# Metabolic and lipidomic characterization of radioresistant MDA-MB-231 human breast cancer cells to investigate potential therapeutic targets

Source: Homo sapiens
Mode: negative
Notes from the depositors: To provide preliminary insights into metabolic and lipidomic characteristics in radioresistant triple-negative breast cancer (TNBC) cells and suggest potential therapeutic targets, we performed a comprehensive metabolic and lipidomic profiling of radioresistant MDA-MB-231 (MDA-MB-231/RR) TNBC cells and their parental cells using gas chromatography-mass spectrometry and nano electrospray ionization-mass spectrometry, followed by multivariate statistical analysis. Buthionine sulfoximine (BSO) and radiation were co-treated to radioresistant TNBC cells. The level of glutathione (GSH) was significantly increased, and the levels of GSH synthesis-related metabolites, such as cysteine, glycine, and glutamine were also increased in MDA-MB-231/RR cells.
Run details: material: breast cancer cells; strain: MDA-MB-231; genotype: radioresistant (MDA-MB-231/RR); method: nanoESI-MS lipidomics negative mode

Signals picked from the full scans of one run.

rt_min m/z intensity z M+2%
0.43 616.0 8.7e3 1 -
0.43 582.8 8.1e3 - -
0.43 561.2 7.6e3 - -
0.43 786.2 1.4e4 - -
0.43 537.2 1.1e4 - -
0.43 562.3 8.7e3 - -
0.44 585.4 1.3e4 - -
0.44 535.0 8.4e3 - -
0.44 586.3 8.0e3 - -
0.44 785.7 1.4e4 - -
0.45 584.8 1.7e4 1 -
0.45 788.7 1.1e4 - -
0.45 563.3 1.6e4 - -
0.45 562.1 9.1e3 - -
0.45 787.1 9.7e3 - -
0.45 760.2 1.0e4 1 -
0.45 578.0 7.6e3 - -
0.46 594.1 1.2e4 - -
0.46 584.4 1.2e4 - -
0.46 807.8 8.7e3 - -
0.46 566.1 9.0e3 - -
0.46 587.3 7.6e3 - -
0.46 564.0 1.4e4 - -
0.46 537.1 1.3e4 1 -
0.47 788.5 1.4e4 - -
0.47 565.0 1.3e4 - -
0.47 563.6 1.1e4 - -
0.47 616.1 8.9e3 1 -
0.47 608.5 8.0e3 - -
0.48 536.6 9.3e3 - -
0.48 610.4 8.7e3 1 -
0.48 788.0 9.0e3 - -
0.48 759.8 8.4e3 - -
0.48 610.0 8.6e3 - -
0.48 583.3 8.4e3 - -
0.48 747.5 8.6e3 - -
0.48 807.7 8.6e3 - -
0.49 788.0 1.1e4 1 -
0.49 596.1 7.9e3 - -
0.49 537.2 1.1e4 - -
0.49 561.2 8.3e3 - -
0.49 535.0 9.4e3 - -
0.49 585.6 1.2e4 - -
0.50 786.0 1.6e4 - -
0.50 808.3 8.7e3 - -
0.50 563.1 1.6e4 - -
0.50 565.2 1.2e4 - -
0.50 616.0 8.2e3 1 -
0.51 788.2 1.3e4 - -
0.51 586.8 1.2e4 - -
0.51 760.4 9.6e3 1 -
0.51 747.6 7.6e3 - -
0.51 563.0 1.7e4 1 -
0.51 759.7 8.0e3 - -
0.52 587.1 9.0e3 - -
0.53 584.5 1.3e4 - -
0.53 611.0 8.1e3 - -
0.53 787.1 1.0e4 - -
0.53 566.1 9.0e3 - -
0.53 807.6 9.2e3 - -
0.53 612.4 7.6e3 - -
0.54 594.2 1.3e4 - -
0.54 610.2 7.7e3 - -
0.54 564.5 1.3e4 - -
0.54 760.1 9.3e3 - -
0.54 584.8 1.5e4 - -
0.54 536.4 8.8e3 - -
0.55 785.5 1.2e4 - -
0.55 578.1 8.7e3 - -
0.55 615.9 8.1e3 - -
0.55 564.1 1.3e4 - -
0.56 586.0 9.4e3 - -
0.57 788.2 1.4e4 - -
0.57 610.6 9.0e3 - -
0.57 563.0 1.7e4 - -
0.57 718.5 8.9e3 1 -
0.57 593.8 9.8e3 - -
0.57 789.2 9.5e3 - -
0.57 760.1 8.8e3 - -
0.58 566.2 9.6e3 - -
0.58 594.1 1.3e4 - -
0.58 535.4 8.0e3 - -
0.58 786.0 1.6e4 - -
0.59 788.5 1.5e4 1 -
0.59 585.1 1.5e4 - -
0.59 596.1 7.9e3 - -
0.59 807.8 1.0e4 - -
0.60 786.5 1.5e4 - -
0.60 885.6 1.3e4 - -
0.60 562.8 1.3e4 - -
0.60 566.1 9.3e3 - -
0.60 610.7 8.5e3 - -
0.60 761.2 8.2e3 - -
0.60 787.9 1.1e4 - -
0.60 592.1 7.6e3 - -
0.61 578.0 7.6e3 - -
0.61 885.5 1.1e4 - -
0.61 583.0 8.3e3 - -
0.61 786.0 1.7e4 - -
0.62 566.4 8.6e3 - -
0.62 537.1 1.2e4 - -
0.62 608.2 8.0e3 - -
0.62 718.6 7.6e3 - -
0.63 585.0 1.4e4 - -
0.63 578.1 8.2e3 - -
0.63 760.5 9.3e3 - -
0.63 616.0 8.9e3 - -
0.63 615.8 7.8e3 - -
0.64 807.8 9.8e3 - -
0.64 568.3 7.6e3 1 -
0.64 585.7 9.0e3 - -
0.65 584.3 1.4e4 - -
0.65 565.1 1.3e4 - -
0.65 885.6 1.1e4 - -
0.65 535.0 7.9e3 - -
0.65 536.1 8.0e3 - -
0.65 594.3 1.1e4 1 -
0.66 585.0 1.5e4 - -
0.66 562.2 9.2e3 - -
0.66 563.4 1.4e4 - -
0.66 586.6 9.8e3 - -
0.66 609.0 7.7e3 - -
0.67 566.0 9.0e3 - -
0.67 808.1 8.3e3 - -
0.67 564.2 1.3e4 - -
0.67 537.0 1.1e4 - -
0.67 718.5 8.3e3 - -
0.67 760.3 9.3e3 - -
0.67 596.2 8.0e3 - -
0.68 747.6 9.2e3 - -
0.68 565.3 9.0e3 - -
0.68 586.5 8.1e3 - -
0.68 610.5 8.8e3 - -
0.68 885.6 1.1e4 - -
0.68 586.8 9.6e3 - -
0.69 788.3 1.5e4 - -
0.69 584.4 1.4e4 - -
0.69 562.6 9.8e3 - -
0.69 537.0 1.2e4 - -
0.69 564.7 8.9e3 - -
0.70 885.6 1.2e4 - -
0.70 594.3 1.2e4 - -
0.70 615.7 7.6e3 - -
0.71 760.3 9.2e3 - -
0.71 584.6 1.5e4 - -
0.71 586.0 1.0e4 - -
0.71 610.2 8.6e3 - -
0.72 537.1 1.3e4 - -
0.72 564.6 1.4e4 - -
0.72 563.0 1.7e4 - -
0.72 788.6 1.3e4 - -
0.72 565.2 1.3e4 - -
0.72 608.6 7.6e3 - -
0.73 535.1 8.1e3 - -
0.73 787.2 1.1e4 - -
0.73 563.8 9.6e3 - -
0.73 578.1 8.3e3 - -
0.74 594.2 1.3e4 - -
0.74 747.6 8.9e3 - -
0.75 566.1 1.1e4 - -
0.75 593.7 9.0e3 - -
0.75 807.8 9.5e3 - -
0.75 564.9 1.2e4 - -
0.75 563.8 1.0e4 - -
0.76 885.6 1.1e4 - -
0.76 608.6 8.0e3 - -
0.76 612.1 7.6e3 - -
0.76 535.1 7.9e3 - -
0.76 563.0 1.8e4 - -
0.77 565.3 1.2e4 - -
0.77 586.1 9.1e3 - -
0.77 586.8 7.8e3 - -
0.78 584.5 1.5e4 - -
0.78 785.7 1.4e4 - -
0.78 562.0 8.4e3 - -
0.78 786.4 1.5e4 - -
0.78 563.5 1.2e4 - -
0.78 616.2 8.8e3 - -
0.78 586.6 1.1e4 - -
0.78 610.0 8.2e3 - -
0.78 785.4 9.8e3 - -
0.79 594.1 1.2e4 - -
0.79 608.8 7.7e3 - -
0.79 760.6 9.1e3 - -
0.79 610.8 7.6e3 - -
0.79 566.1 9.2e3 - -
0.79 562.7 1.3e4 - -
0.79 759.9 8.0e3 - -
0.80 583.3 8.0e3 - -
0.80 807.6 9.5e3 - -
0.80 564.2 1.3e4 - -
0.80 563.8 1.1e4 - -
0.81 536.6 7.8e3 - -
0.81 565.0 1.2e4 - -
0.81 718.6 7.9e3 - -
0.81 565.0 1.4e4 - -
0.81 760.2 1.0e4 1 -
0.81 561.0 8.7e3 - -
0.81 609.0 7.8e3 - -
0.81 786.5 1.4e4 1 -
0.82 594.2 1.2e4 - -
0.83 808.6 8.0e3 - -
0.83 563.9 1.3e4 - -
0.83 808.3 8.3e3 - -
0.83 535.1 8.9e3 - -
0.83 808.0 8.7e3 - -
0.83 558.9 7.6e3 - -
0.83 760.3 8.6e3 - -
0.84 885.6 1.1e4 - -
0.84 747.6 9.8e3 1 -
0.84 563.2 1.7e4 - -
0.84 785.3 1.0e4 - -
0.85 584.9 1.5e4 - -
0.85 610.3 9.0e3 - -
0.85 535.2 8.4e3 - -
0.86 609.0 7.8e3 - -
0.86 747.6 9.7e3 1 -
0.86 760.0 8.8e3 - -
0.86 608.3 8.5e3 - -
0.86 786.6 1.2e4 - -
0.86 561.1 8.1e3 - -
0.86 594.2 1.3e4 - -
0.86 536.9 1.1e4 - -
0.86 616.0 7.7e3 - -
0.87 582.6 7.7e3 - -
0.87 563.0 1.7e4 - -
0.87 565.5 1.0e4 - -
0.87 537.1 1.3e4 - -
0.87 788.7 1.1e4 - -
0.87 885.6 1.0e4 - -
0.88 786.0 1.6e4 - -
0.88 585.6 1.0e4 - -
0.88 578.0 8.9e3 - -
0.88 747.6 8.8e3 - -
0.88 611.0 7.6e3 - -
0.88 788.3 1.4e4 - -
0.88 584.1 9.0e3 - -
0.88 592.0 7.9e3 - -
0.89 807.3 9.2e3 - -
0.89 536.6 8.5e3 - -
0.89 564.1 1.3e4 - -
0.89 596.1 8.4e3 1 -
0.89 562.5 1.1e4 - -
0.90 885.6 1.3e4 - -
0.90 760.1 1.1e4 - -
0.90 785.4 9.9e3 - -
0.90 789.5 8.7e3 - -
0.90 807.8 7.9e3 - -
0.90 608.3 7.6e3 - -
0.91 808.7 7.8e3 1 -
0.91 612.2 8.2e3 - -
0.91 537.1 1.3e4 - -
0.91 586.9 9.5e3 - -
0.91 616.2 8.3e3 - -
0.92 584.1 1.1e4 - -
0.92 616.0 9.5e3 - -
0.92 559.0 7.6e3 - -
0.93 563.0 1.6e4 - -
0.93 808.7 7.6e3 - -
0.93 608.2 7.6e3 - -
0.93 785.7 1.1e4 - -
0.94 578.1 8.3e3 - -
0.94 593.9 8.4e3 - -
0.94 747.6 1.0e4 - -
0.94 787.3 1.1e4 - -
0.94 785.3 8.4e3 - -
0.95 788.4 1.3e4 - -
0.95 537.0 1.3e4 - -
0.95 785.6 9.2e3 - -
0.95 586.6 8.6e3 - -
0.96 585.8 9.6e3 - -
0.96 610.1 8.0e3 - -
0.96 789.2 8.6e3 - -
0.96 786.0 1.4e4 - -
0.96 584.9 1.6e4 - -
0.97 566.1 1.0e4 - -
0.97 608.8 7.7e3 - -
0.97 596.1 8.0e3 - -
0.97 593.9 9.5e3 - -
0.97 608.2 8.1e3 - -
0.98 606.9 7.6e3 - -
0.98 565.1 1.4e4 - -
0.98 807.6 1.0e4 - -
0.98 536.7 1.1e4 - -
0.98 561.9 8.4e3 - -
0.99 564.3 1.2e4 - -
0.99 760.4 1.0e4 - -
1.00 563.0 1.7e4 - -
1.00 807.7 1.0e4 - -
1.00 760.9 7.7e3 - -
1.01 786.7 8.7e3 - -
1.01 583.0 8.9e3 - -
1.01 788.0 1.2e4 - -
1.01 616.3 8.0e3 - -
1.01 592.2 7.7e3 - -
1.02 564.8 1.1e4 - -
1.02 885.7 1.1e4 - -
1.02 586.7 9.9e3 - -
1.02 564.0 1.2e4 - -
1.02 586.0 9.8e3 - -
1.03 585.2 1.3e4 - -
1.03 583.1 1.0e4 - -
1.03 760.2 9.4e3 1 -
1.03 565.1 1.3e4 - -
1.03 612.3 8.7e3 1 -
1.03 536.4 9.7e3 - -
1.03 562.2 9.1e3 - -
1.03 611.9 8.1e3 - -
1.03 535.1 8.7e3 - -
1.04 584.9 1.4e4 - -
1.04 562.4 1.0e4 - -
1.04 610.6 9.3e3 - -
1.04 608.2 9.1e3 - -
1.04 609.1 8.2e3 - -
1.04 587.1 9.0e3 - -
1.04 594.2 1.3e4 - -
1.05 885.6 1.1e4 - -
1.05 587.2 7.8e3 - -
1.06 586.8 8.8e3 1 -
1.06 566.1 9.6e3 - -
1.06 747.6 8.8e3 - -
1.06 788.3 1.5e4 - -
1.06 596.2 9.1e3 - -
1.06 611.1 7.6e3 - -
1.07 787.1 1.0e4 - -
1.07 564.5 9.3e3 - -
1.07 610.6 7.6e3 - -
1.07 808.0 8.7e3 - -
1.08 786.2 1.5e4 - -
1.08 537.1 1.3e4 - -
1.08 584.8 1.5e4 - -
1.09 585.2 1.5e4 - -
1.09 562.0 8.9e3 - -
1.09 563.0 1.7e4 - -
1.09 594.2 1.2e4 - -
1.09 885.7 1.1e4 - -
1.09 584.0 9.1e3 - -
1.09 584.3 1.3e4 - -
1.09 785.5 9.5e3 - -
1.09 786.9 9.2e3 - -
1.09 608.1 9.0e3 - -
1.09 535.1 8.4e3 - -
1.10 718.6 7.9e3 - -
1.10 886.5 7.6e3 - -
1.10 536.8 1.0e4 - -
1.11 808.2 7.9e3 - -
1.11 608.8 8.0e3 - -
1.11 610.1 8.6e3 - -
1.11 583.2 8.1e3 - -
1.11 562.3 8.9e3 - -
1.12 612.1 8.0e3 - -
1.12 785.2 8.3e3 - -
1.12 586.8 9.1e3 - -
1.12 561.1 7.8e3 - -
1.13 563.4 1.5e4 - -
1.13 787.6 8.9e3 - -
1.13 616.1 8.7e3 - -
1.13 536.9 1.2e4 - -
1.13 718.6 8.1e3 - -
1.13 564.1 1.2e4 - -
1.14 584.5 1.4e4 - -
1.14 596.2 7.6e3 - -
1.14 566.1 9.7e3 - -
1.14 760.0 9.3e3 - -
1.14 785.5 9.0e3 - -
1.14 747.6 8.4e3 - -
1.15 785.9 1.5e4 - -
1.15 565.0 1.4e4 - -
1.15 584.2 1.1e4 - -
1.15 885.6 1.1e4 - -
1.15 596.1 7.8e3 - -
1.16 585.7 7.7e3 - -
1.16 562.5 1.2e4 - -
1.16 534.9 1.1e4 - -
1.16 747.6 8.4e3 - -
1.17 584.8 1.7e4 1 -
1.17 537.4 1.1e4 - -
1.17 807.7 8.9e3 - -
1.17 808.1 8.9e3 - -
1.17 587.2 8.8e3 - -
1.17 788.6 1.5e4 1 -
1.17 565.1 1.4e4 - -
1.17 616.0 8.9e3 - -
1.18 785.8 1.6e4 1 -
1.18 594.1 1.4e4 - -
1.18 808.0 9.7e3 - -
1.19 558.9 7.7e3 - -
1.19 564.1 1.3e4 - -
1.19 786.3 1.4e4 - -
1.19 564.1 1.3e4 - -
1.19 885.6 1.2e4 - -
1.19 563.1 1.7e4 - -
1.19 787.5 1.3e4 - -
1.20 562.5 1.2e4 - -
1.20 578.1 9.6e3 1 -
1.20 606.9 8.3e3 - -
1.20 587.0 9.1e3 - -
1.20 615.9 7.6e3 - -
1.20 584.9 1.6e4 - -
1.20 594.1 1.3e4 - -
